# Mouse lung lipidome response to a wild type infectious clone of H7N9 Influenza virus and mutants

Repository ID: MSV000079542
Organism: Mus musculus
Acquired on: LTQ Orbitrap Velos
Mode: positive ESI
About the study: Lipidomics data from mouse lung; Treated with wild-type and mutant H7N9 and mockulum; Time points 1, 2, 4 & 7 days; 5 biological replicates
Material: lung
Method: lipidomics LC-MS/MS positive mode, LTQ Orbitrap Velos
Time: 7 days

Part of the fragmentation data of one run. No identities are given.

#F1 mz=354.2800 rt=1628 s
103.053 | 100% / 175.078 | 78% / 266.995 | 31% / 285.038 | 3% / 309.284 | 5% / 337.270 | 32%

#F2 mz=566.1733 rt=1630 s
281.102 | 39% / 297.076 | 28% / 299.006 | 20% / 372.167 | 20% / 461.059 | 26% / 503.443 | 46% / 521.345 | 100% / 547.639 | 30% / 548.399 | 51% / 549.448 | 39%

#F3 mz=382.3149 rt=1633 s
103.032 | 100% / 175.025 | 52% / 311.199 | 5% / 323.293 | 11% / 337.214 | 40% / 338.399 | 4% / 346.181 | 6% / 347.389 | 4% / 364.334 | 50% / 365.255 | 14%

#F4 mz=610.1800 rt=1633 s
149.044 | 11% / 221.083 | 22% / 239.093 | 11% / 281.050 | 11% / 285.008 | 15% / 299.060 | 15% / 355.068 | 100% / 400.982 | 9% / 415.035 | 11% / 418.993 | 4%

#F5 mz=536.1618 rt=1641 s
149.044 | 62% / 167.054 | 14% / 221.083 | 11% / 223.062 | 9% / 281.049 | 78% / 299.060 | 100% / 341.016 | 11% / 344.974 | 25% / 359.027 | 15% / 415.034 | 38%

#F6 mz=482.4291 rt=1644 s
173.102 | 9% / 324.285 | 12% / 341.284 | 6% / 381.390 | 100% / 393.430 | 7% / 419.294 | 6% / 437.358 | 14% / 450.420 | 9% / 464.315 | 41% / 465.321 | 27%

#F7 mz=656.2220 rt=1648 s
207.022 | 7% / 223.005 | 21% / 297.112 | 4% / 355.081 | 39% / 371.111 | 100% / 371.931 | 3% / 429.156 | 3% / 445.114 | 39% / 593.130 | 22% / 638.581 | 4%

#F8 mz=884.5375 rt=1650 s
184.072 | 24% / 374.764 | 2% / 465.235 | 7% / 490.352 | 2% / 513.231 | 13% / 797.501 | 100%

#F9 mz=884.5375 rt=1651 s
483.291 | 4% / 509.281 | 15% / 699.580 | 16% / 797.637 | 100% / 798.734 | 6% / 825.599 | 4% / 826.490 | 3% / 848.815 | 3% / 866.672 | 22% / 867.831 | 3%

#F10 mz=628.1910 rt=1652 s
341.314 | 100% / 342.305 | 31% / 371.163 | 21% / 445.236 | 10% / 547.532 | 9% / 565.396 | 20% / 570.387 | 8% / 609.569 | 9% / 610.567 | 21% / 611.519 | 13%

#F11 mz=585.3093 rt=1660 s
194.965 | 100% / 455.223 | 18% / 486.443 | 18% / 522.558 | 47% / 526.689 | 19% / 527.404 | 33% / 540.507 | 45% / 566.625 | 21% / 567.552 | 95% / 568.442 | 22%

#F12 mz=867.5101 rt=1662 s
385.301 | 100% / 483.362 | 14% / 682.716 | 45% / 695.538 | 36% / 769.539 | 15% / 782.624 | 15% / 807.586 | 11% / 808.629 | 13% / 848.988 | 12% / 849.613 | 75%

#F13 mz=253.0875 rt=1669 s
169.088 | 15% / 179.125 | 12% / 193.140 | 16% / 195.044 | 59% / 197.180 | 14% / 207.172 | 16% / 211.013 | 76% / 217.139 | 29% / 235.192 | 100% / 236.085 | 5%

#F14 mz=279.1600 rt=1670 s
123.148 | 4% / 149.028 | 34% / 167.039 | 100% / 205.041 | 94% / 221.184 | 4% / 223.259 | 6% / 233.243 | 3% / 237.071 | 4% / 243.206 | 14% / 261.220 | 43%

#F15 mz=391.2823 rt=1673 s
71.106 | 12% / 113.083 | 34% / 148.949 | 100% / 166.958 | 21% / 260.980 | 24% / 279.076 | 96%

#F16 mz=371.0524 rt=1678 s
128.962 | 8% / 146.962 | 6% / 194.982 | 23% / 241.097 | 9% / 259.133 | 28% / 294.944 | 11% / 311.139 | 25% / 328.994 | 93% / 353.071 | 27% / 355.049 | 100%

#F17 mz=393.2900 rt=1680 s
113.075 | 36% / 114.080 | 23% / 148.981 | 86% / 149.967 | 69% / 150.974 | 41% / 154.893 | 23% / 279.102 | 22% / 280.171 | 68% / 281.121 | 100% / 375.353 | 37%

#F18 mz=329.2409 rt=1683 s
137.124 | 6% / 174.950 | 11% / 176.989 | 5% / 250.964 | 37% / 252.980 | 100% / 255.144 | 13% / 268.317 | 17% / 284.212 | 10% / 311.035 | 33% / 312.209 | 8%

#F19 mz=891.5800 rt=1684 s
219.246 | 7% / 505.252 | 58% / 506.262 | 100% / 507.266 | 70% / 552.464 | 6% / 704.348 | 6% / 706.601 | 15% / 804.500 | 9% / 806.320 | 5% / 873.679 | 38%

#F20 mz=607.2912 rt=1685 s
216.933 | 13% / 323.190 | 15% / 413.271 | 100% / 414.104 | 2% / 589.497 | 5%

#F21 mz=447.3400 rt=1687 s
141.055 | 57% / 148.972 | 9% / 289.042 | 85% / 307.229 | 26% / 384.249 | 7% / 389.254 | 5% / 402.259 | 8% / 429.276 | 23% / 430.448 | 13% / 431.101 | 100%

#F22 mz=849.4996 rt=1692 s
293.183 | 14% / 311.332 | 12% / 341.311 | 8% / 385.222 | 100% / 465.245 | 9% / 664.828 | 8% / 762.505 | 10% / 775.601 | 11% / 830.972 | 10% / 831.693 | 52%

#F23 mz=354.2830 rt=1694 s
103.004 | 100% / 175.029 | 73% / 266.950 | 6% / 309.224 | 4% / 336.367 | 13% / 337.199 | 35%

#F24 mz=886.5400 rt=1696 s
485.232 | 36% / 509.287 | 83% / 625.703 | 21% / 626.544 | 100% / 701.675 | 92% / 799.594 | 79% / 827.690 | 25% / 828.594 | 32% / 850.678 | 17% / 868.560 | 96%

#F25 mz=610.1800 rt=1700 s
149.044 | 17% / 221.083 | 29% / 239.093 | 13% / 281.049 | 14% / 285.008 | 31% / 299.060 | 20% / 355.068 | 100% / 400.982 | 11% / 415.034 | 8% / 418.993 | 6%

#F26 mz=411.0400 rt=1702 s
217.017 | 100% / 327.077 | 7% / 329.241 | 10% / 369.123 | 4%

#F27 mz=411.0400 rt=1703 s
216.989 | 100% / 329.250 | 9% / 351.297 | 3% / 355.277 | 5% / 366.390 | 3% / 369.212 | 5% / 392.415 | 3% / 393.287 | 12% / 394.312 | 3%

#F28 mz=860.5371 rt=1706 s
120.966 | 19% / 184.072 | 64% / 185.075 | 5% / 207.997 | 100% / 472.807 | 5% / 590.810 | 4% / 653.544 | 15% / 675.523 | 27% / 677.470 | 20% / 773.500 | 31%

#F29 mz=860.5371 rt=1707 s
207.938 | 12% / 653.606 | 19% / 675.635 | 100% / 719.700 | 7% / 762.671 | 6% / 773.611 | 75% / 801.483 | 19% / 824.708 | 18% / 842.651 | 65% / 843.774 | 14%

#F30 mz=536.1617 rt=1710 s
149.044 | 56% / 167.054 | 11% / 221.083 | 12% / 223.062 | 9% / 281.050 | 76% / 299.060 | 100% / 341.016 | 10% / 344.974 | 24% / 359.027 | 15% / 415.034 | 45%

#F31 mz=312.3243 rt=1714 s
183.091 | 8% / 238.238 | 4% / 252.205 | 7% / 253.315 | 4% / 267.144 | 20% / 268.138 | 5% / 276.325 | 10% / 294.250 | 55% / 295.228 | 30% / 312.323 | 100%

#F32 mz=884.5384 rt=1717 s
155.059 | 3% / 184.072 | 25% / 207.996 | 3% / 396.906 | 3% / 465.234 | 5% / 513.229 | 11% / 749.951 | 3% / 797.500 | 100% / 800.876 | 3% / 800.976 | 3%

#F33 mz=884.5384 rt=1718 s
681.696 | 3% / 699.640 | 21% / 743.691 | 3% / 786.602 | 3% / 797.564 | 100% / 798.526 | 7% / 825.590 | 3% / 848.765 | 6% / 852.630 | 4% / 866.604 | 24%

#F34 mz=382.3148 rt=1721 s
103.044 | 100% / 175.075 | 44% / 322.166 | 10% / 323.300 | 7% / 324.271 | 4% / 337.230 | 36% / 346.318 | 6% / 347.372 | 4% / 364.299 | 40% / 365.396 | 10%

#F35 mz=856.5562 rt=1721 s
124.999 | 3% / 142.947 | 2% / 184.072 | 84% / 207.997 | 3% / 463.216 | 3% / 465.232 | 10% / 485.201 | 13% / 769.469 | 100%

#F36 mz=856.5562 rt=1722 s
184.050 | 5% / 572.273 | 3% / 671.595 | 22% / 769.558 | 100% / 770.609 | 6% / 838.628 | 30%

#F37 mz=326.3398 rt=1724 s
163.058 | 12% / 175.028 | 12% / 183.101 | 15% / 250.976 | 100% / 266.115 | 17% / 267.204 | 11% / 281.224 | 42% / 284.224 | 21% / 308.225 | 60% / 309.182 | 35%

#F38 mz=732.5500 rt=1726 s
184.014 | 100% / 547.536 | 5% / 634.669 | 2% / 672.557 | 3% / 676.479 | 2% / 714.575 | 15% / 715.626 | 7%

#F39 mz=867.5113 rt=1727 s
385.280 | 46% / 482.277 | 26% / 483.288 | 23% / 505.279 | 17% / 506.337 | 43% / 507.207 | 29% / 682.620 | 72% / 695.567 | 25% / 831.585 | 15% / 849.623 | 100%

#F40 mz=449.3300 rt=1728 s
386.284 | 11% / 389.241 | 15% / 391.302 | 12% / 393.123 | 40% / 404.392 | 23% / 413.378 | 14% / 430.231 | 8% / 431.421 | 100% / 432.311 | 17% / 433.150 | 26%

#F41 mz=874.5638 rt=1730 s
662.207 | 5% / 689.653 | 100% / 690.628 | 8% / 733.666 | 5% / 787.547 | 26% / 799.563 | 5% / 815.597 | 8% / 824.690 | 5% / 842.695 | 7% / 856.680 | 40%

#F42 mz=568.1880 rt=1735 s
371.103 | 33% / 463.226 | 3% / 505.483 | 13% / 519.118 | 100% / 522.094 | 3% / 523.404 | 26% / 532.306 | 3% / 549.830 | 7% / 550.482 | 19% / 551.421 | 10%

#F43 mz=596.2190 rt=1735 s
100.112 | 25% / 149.044 | 18% / 184.072 | 17% / 223.061 | 15% / 237.077 | 29% / 281.049 | 39% / 285.009 | 14% / 299.060 | 60% / 355.067 | 100% / 415.032 | 20%

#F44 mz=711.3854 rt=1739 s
526.536 | 10% / 587.655 | 11% / 591.526 | 6% / 613.608 | 26% / 635.638 | 7% / 649.753 | 6% / 653.442 | 100% / 655.342 | 8% / 666.729 | 6% / 693.604 | 23%

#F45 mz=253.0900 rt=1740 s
141.139 | 5% / 165.141 | 8% / 174.986 | 5% / 193.055 | 9% / 195.026 | 59% / 197.166 | 8% / 211.013 | 65% / 217.230 | 18% / 225.213 | 9% / 235.235 | 100%

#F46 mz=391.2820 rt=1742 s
71.094 | 13% / 113.059 | 30% / 148.949 | 100% / 166.941 | 19% / 233.122 | 3% / 261.021 | 25% / 279.080 | 98% / 279.989 | 2% / 289.204 | 3% / 373.275 | 4%

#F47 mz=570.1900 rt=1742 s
371.168 | 12% / 372.233 | 6% / 373.126 | 20% / 483.411 | 4% / 507.546 | 4% / 520.119 | 4% / 521.192 | 100% / 525.534 | 5% / 552.404 | 16% / 553.497 | 16%

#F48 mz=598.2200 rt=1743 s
357.048 | 3% / 371.092 | 12% / 372.122 | 10% / 373.097 | 28% / 505.157 | 9% / 521.090 | 100% / 535.430 | 2% / 580.461 | 2%

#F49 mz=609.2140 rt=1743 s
511.503 | 21% / 535.348 | 16% / 545.509 | 15% / 550.421 | 14% / 551.507 | 24% / 563.579 | 38% / 564.583 | 19% / 590.606 | 37% / 591.522 | 100% / 592.484 | 20%

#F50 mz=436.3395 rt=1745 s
98.984 | 40% / 100.112 | 100% / 109.102 | 6% / 139.110 | 7% / 149.022 | 81% / 162.932 | 5% / 167.033 | 11% / 176.059 | 6% / 300.717 | 6% / 436.343 | 7%

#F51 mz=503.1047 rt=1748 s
149.044 | 100% / 167.054 | 24% / 221.083 | 22% / 281.050 | 62% / 299.060 | 77% / 326.964 | 13% / 341.017 | 16% / 344.975 | 43% / 359.027 | 17% / 415.035 | 41%

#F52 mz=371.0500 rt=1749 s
116.967 | 15% / 159.014 | 3% / 195.035 | 100% / 268.949 | 8% / 285.008 | 9% / 310.995 | 9% / 329.006 | 11% / 353.042 | 4% / 355.068 | 10% / 371.053 | 6%

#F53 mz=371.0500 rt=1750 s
128.997 | 5% / 147.007 | 5% / 194.996 | 5% / 241.080 | 6% / 259.138 | 17% / 311.122 | 4% / 329.032 | 25% / 353.202 | 7% / 355.093 | 100% / 355.947 | 3%

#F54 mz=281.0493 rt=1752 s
95.085 | 1% / 179.091 | 1% / 248.988 | 1% / 265.018 | 22% / 266.998 | 6% / 281.050 | 100%

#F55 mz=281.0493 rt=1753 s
123.152 | 4% / 137.105 | 4% / 165.114 | 7% / 179.129 | 5% / 207.198 | 7% / 221.213 | 11% / 235.197 | 8% / 245.172 | 22% / 253.194 | 7% / 263.246 | 100%

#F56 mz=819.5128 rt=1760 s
95.085 | 6% / 109.102 | 6% / 184.072 | 100% / 185.076 | 13% / 279.088 | 5% / 311.237 | 9% / 337.271 | 16% / 385.269 | 6% / 455.168 | 5% / 465.232 | 11%

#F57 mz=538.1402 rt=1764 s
149.044 | 88% / 151.041 | 23% / 281.050 | 70% / 282.050 | 36% / 283.047 | 83% / 299.060 | 79% / 300.061 | 38% / 301.057 | 100% / 346.973 | 29% / 417.032 | 84%

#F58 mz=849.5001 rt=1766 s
293.275 | 10% / 311.285 | 15% / 385.277 | 100% / 465.394 | 8% / 552.166 | 7% / 664.703 | 7% / 695.524 | 11% / 762.612 | 12% / 775.620 | 15% / 831.613 | 59%

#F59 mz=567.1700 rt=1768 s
183.987 | 31% / 469.352 | 17% / 503.737 | 14% / 507.402 | 25% / 509.411 | 26% / 521.373 | 28% / 522.207 | 49% / 548.412 | 70% / 549.413 | 100% / 550.534 | 13%

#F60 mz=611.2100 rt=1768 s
149.044 | 22% / 221.083 | 33% / 222.082 | 15% / 281.049 | 14% / 285.008 | 30% / 286.009 | 26% / 299.060 | 13% / 300.061 | 14% / 355.068 | 73% / 356.069 | 100%

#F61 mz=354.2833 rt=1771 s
103.068 | 100% / 175.047 | 70% / 266.908 | 7% / 309.165 | 4% / 336.352 | 9% / 337.231 | 38%

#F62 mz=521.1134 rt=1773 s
223.006 | 26% / 281.019 | 76% / 283.082 | 25% / 297.117 | 22% / 298.972 | 16% / 367.413 | 8% / 475.458 | 12% / 502.456 | 100% / 503.372 | 79% / 505.015 | 69%

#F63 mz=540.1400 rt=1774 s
283.070 | 10% / 340.368 | 8% / 459.549 | 14% / 477.529 | 32% / 479.364 | 9% / 494.651 | 12% / 495.397 | 48% / 507.176 | 35% / 522.409 | 42% / 523.262 | 100%

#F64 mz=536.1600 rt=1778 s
149.044 | 48% / 167.055 | 10% / 221.083 | 12% / 223.062 | 11% / 281.050 | 78% / 299.060 | 100% / 341.016 | 11% / 344.975 | 15% / 359.027 | 15% / 415.035 | 55%

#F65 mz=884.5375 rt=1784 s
142.946 | 3% / 184.072 | 26% / 185.210 | 3% / 227.199 | 33% / 335.239 | 3% / 513.229 | 12% / 706.887 | 3% / 715.826 | 3% / 767.552 | 3% / 797.500 | 100%

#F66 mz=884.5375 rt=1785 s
227.215 | 9% / 699.634 | 24% / 797.594 | 100% / 798.588 | 7% / 825.472 | 6% / 826.580 | 5% / 840.965 | 5% / 848.596 | 5% / 866.085 | 5% / 866.692 | 18%

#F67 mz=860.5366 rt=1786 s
207.985 | 9% / 653.608 | 17% / 675.641 | 100% / 762.228 | 7% / 762.833 | 7% / 773.592 | 70% / 801.577 | 14% / 824.699 | 9% / 842.642 | 50% / 843.595 | 6%

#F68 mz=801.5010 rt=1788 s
311.240 | 14% / 337.250 | 73% / 385.319 | 58% / 465.154 | 14% / 616.515 | 11% / 647.594 | 17% / 727.519 | 29% / 741.391 | 15% / 745.471 | 13% / 783.563 | 100%

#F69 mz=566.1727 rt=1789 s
183.945 | 17% / 281.130 | 18% / 299.016 | 16% / 372.161 | 22% / 468.393 | 9% / 503.185 | 16% / 521.202 | 83% / 547.418 | 11% / 548.437 | 100% / 549.445 | 16%

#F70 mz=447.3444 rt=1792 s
99.076 | 13% / 141.073 | 69% / 149.065 | 6% / 289.148 | 84% / 307.241 | 34% / 389.268 | 5% / 391.203 | 23% / 429.406 | 29% / 430.255 | 7% / 431.111 | 100%

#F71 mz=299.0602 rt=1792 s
109.100 | 64% / 111.044 | 66% / 117.901 | 44% / 129.053 | 57% / 185.128 | 58% / 199.071 | 78% / 249.728 | 46% / 271.075 | 87% / 281.187 | 100%

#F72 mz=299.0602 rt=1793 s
185.111 | 20% / 197.160 | 9% / 199.050 | 18% / 239.208 | 25% / 253.207 | 19% / 254.117 | 16% / 263.241 | 20% / 281.167 | 100% / 282.242 | 23% / 283.120 | 13%

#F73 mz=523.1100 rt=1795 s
281.021 | 19% / 283.108 | 16% / 299.125 | 20% / 459.442 | 21% / 460.417 | 20% / 477.436 | 14% / 481.183 | 14% / 487.548 | 14% / 504.436 | 57% / 505.438 | 100%

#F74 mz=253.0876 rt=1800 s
59.033 | 36% / 151.137 | 5% / 177.057 | 5% / 193.149 | 25% / 195.037 | 82% / 197.242 | 17% / 207.199 | 11% / 211.010 | 84% / 217.182 | 22% / 235.158 | 100%

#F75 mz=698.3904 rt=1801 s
295.202 | 23% / 369.152 | 24% / 517.262 | 21% / 557.585 | 27% / 600.709 | 61% / 617.553 | 23% / 640.517 | 21% / 653.501 | 48% / 680.538 | 100% / 681.597 | 34%

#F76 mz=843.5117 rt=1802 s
361.418 | 18% / 457.292 | 19% / 458.256 | 24% / 459.220 | 19% / 505.321 | 15% / 506.381 | 46% / 507.268 | 30% / 658.666 | 80% / 702.677 | 14% / 825.615 | 100%

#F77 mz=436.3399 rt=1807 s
97.065 | 4% / 98.984 | 28% / 100.112 | 100% / 105.020 | 4% / 109.101 | 5% / 149.022 | 34% / 279.848 | 4% / 360.061 | 7% / 375.259 | 4% / 436.342 | 8%

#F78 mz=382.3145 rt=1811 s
103.021 | 100% / 175.043 | 66% / 319.275 | 4% / 322.231 | 4% / 337.223 | 37% / 338.091 | 5% / 346.328 | 6% / 347.163 | 8% / 364.284 | 55% / 365.364 | 14%

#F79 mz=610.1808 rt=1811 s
149.044 | 18% / 221.083 | 29% / 239.093 | 11% / 281.049 | 14% / 285.008 | 29% / 299.060 | 18% / 355.068 | 100% / 400.982 | 10% / 415.034 | 10% / 418.992 | 7%

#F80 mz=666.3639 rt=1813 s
215.142 | 3% / 223.050 | 4% / 271.204 | 7% / 279.113 | 9% / 335.175 | 10% / 433.151 | 6% / 453.120 | 9% / 509.182 | 41% / 565.245 | 13% / 621.306 | 100%

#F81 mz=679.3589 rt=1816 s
491.509 | 12% / 563.411 | 15% / 603.364 | 12% / 605.569 | 32% / 606.483 | 55% / 621.357 | 50% / 623.449 | 16% / 660.998 | 54% / 661.622 | 100% / 662.483 | 58%

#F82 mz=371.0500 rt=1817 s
116.967 | 14% / 159.014 | 3% / 195.035 | 100% / 268.948 | 8% / 285.008 | 4% / 310.995 | 10% / 329.006 | 11% / 353.042 | 5% / 355.068 | 4% / 371.053 | 6%

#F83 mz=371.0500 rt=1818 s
128.993 | 8% / 147.020 | 9% / 194.988 | 13% / 241.093 | 11% / 259.156 | 32% / 294.967 | 6% / 311.086 | 6% / 329.015 | 57% / 353.141 | 15% / 355.079 | 100%

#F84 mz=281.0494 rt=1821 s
123.167 | 10% / 155.129 | 6% / 207.203 | 8% / 217.224 | 6% / 221.127 | 21% / 223.268 | 7% / 239.181 | 5% / 245.254 | 23% / 263.237 | 100% / 264.267 | 7%

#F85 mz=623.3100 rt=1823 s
147.116 | 10% / 148.119 | 6% / 244.996 | 9% / 295.108 | 3% / 377.090 | 7% / 378.093 | 7% / 433.152 | 30% / 434.156 | 51% / 435.158 | 20% / 623.314 | 100%

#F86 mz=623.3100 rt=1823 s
352.193 | 7% / 377.144 | 10% / 378.141 | 10% / 433.211 | 64% / 434.202 | 100% / 435.202 | 25% / 454.146 | 8% / 510.259 | 17% / 566.346 | 22% / 567.341 | 11%

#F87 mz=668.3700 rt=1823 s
223.050 | 13% / 280.116 | 9% / 434.154 | 14% / 435.159 | 12% / 454.124 | 13% / 455.127 | 13% / 510.185 | 22% / 511.188 | 35% / 622.308 | 13% / 623.313 | 100%

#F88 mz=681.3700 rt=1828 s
262.331 | 13% / 496.490 | 8% / 518.596 | 11% / 519.412 | 6% / 621.397 | 50% / 622.374 | 100% / 625.588 | 7% / 636.474 | 6% / 637.586 | 8% / 663.570 | 17%

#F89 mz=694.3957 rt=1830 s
507.410 | 4% / 509.513 | 9% / 551.514 | 8% / 579.651 | 6% / 596.565 | 4% / 621.335 | 100% / 622.382 | 11% / 631.646 | 4% / 659.320 | 8% / 676.594 | 15%

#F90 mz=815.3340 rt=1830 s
116.967 | 72% / 124.999 | 5% / 134.978 | 3% / 184.072 | 79% / 185.075 | 5% / 195.035 | 100% / 461.202 | 6% / 479.211 | 10%

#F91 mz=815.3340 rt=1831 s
183.966 | 13% / 194.947 | 100% / 461.200 | 9% / 628.704 | 3% / 629.586 | 41% / 630.578 | 53% / 673.902 | 4% / 674.620 | 5% / 796.634 | 10% / 797.583 | 13%

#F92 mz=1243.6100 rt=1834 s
321.088 | 6% / 434.430 | 7% / 509.299 | 5% / 621.360 | 56% / 622.358 | 100% / 623.433 | 43% / 741.503 | 5% / 785.657 | 4% / 1186.521 | 5% / 1225.853 | 6%

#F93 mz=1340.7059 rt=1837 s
719.371 | 85% / 720.373 | 100% / 721.545 | 7% / 878.596 | 6% / 907.651 | 7% / 914.509 | 9% / 937.684 | 7% / 1199.741 | 8% / 1246.983 | 6% / 1322.870 | 19%

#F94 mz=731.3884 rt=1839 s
184.107 | 100% / 185.124 | 12% / 481.427 | 12% / 546.490 | 17% / 633.612 | 52% / 643.469 | 13% / 646.394 | 18% / 671.635 | 19% / 675.404 | 10% / 713.572 | 56%

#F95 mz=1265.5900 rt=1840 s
643.355 | 60% / 644.339 | 100% / 645.320 | 57% / 645.995 | 3%

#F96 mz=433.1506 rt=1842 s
215.121 | 8% / 223.013 | 6% / 244.957 | 11% / 279.097 | 21% / 321.010 | 27% / 322.934 | 2% / 335.166 | 4% / 377.078 | 100% / 377.727 | 6% / 433.146 | 17%

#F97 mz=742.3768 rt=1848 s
184.072 | 15% / 313.117 | 4% / 369.180 | 14% / 509.168 | 2% / 543.187 | 30% / 599.249 | 90% / 655.312 | 100% / 684.223 | 2%

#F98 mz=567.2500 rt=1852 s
216.144 | 9% / 271.204 | 11% / 272.207 | 15% / 273.211 | 17% / 280.116 | 15% / 337.181 | 10% / 455.126 | 16% / 510.186 | 13% / 511.188 | 47% / 567.250 | 100%

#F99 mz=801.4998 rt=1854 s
155.009 | 12% / 184.072 | 100% / 293.224 | 9% / 311.235 | 15% / 337.272 | 62% / 385.271 | 12% / 573.458 | 11% / 643.288 | 15% / 647.494 | 6% / 801.500 | 43%

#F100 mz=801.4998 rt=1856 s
293.175 | 13% / 337.255 | 80% / 385.254 | 39% / 465.297 | 12% / 573.490 | 13% / 643.299 | 27% / 647.627 | 17% / 709.566 | 14% / 727.609 | 30% / 783.550 | 100%
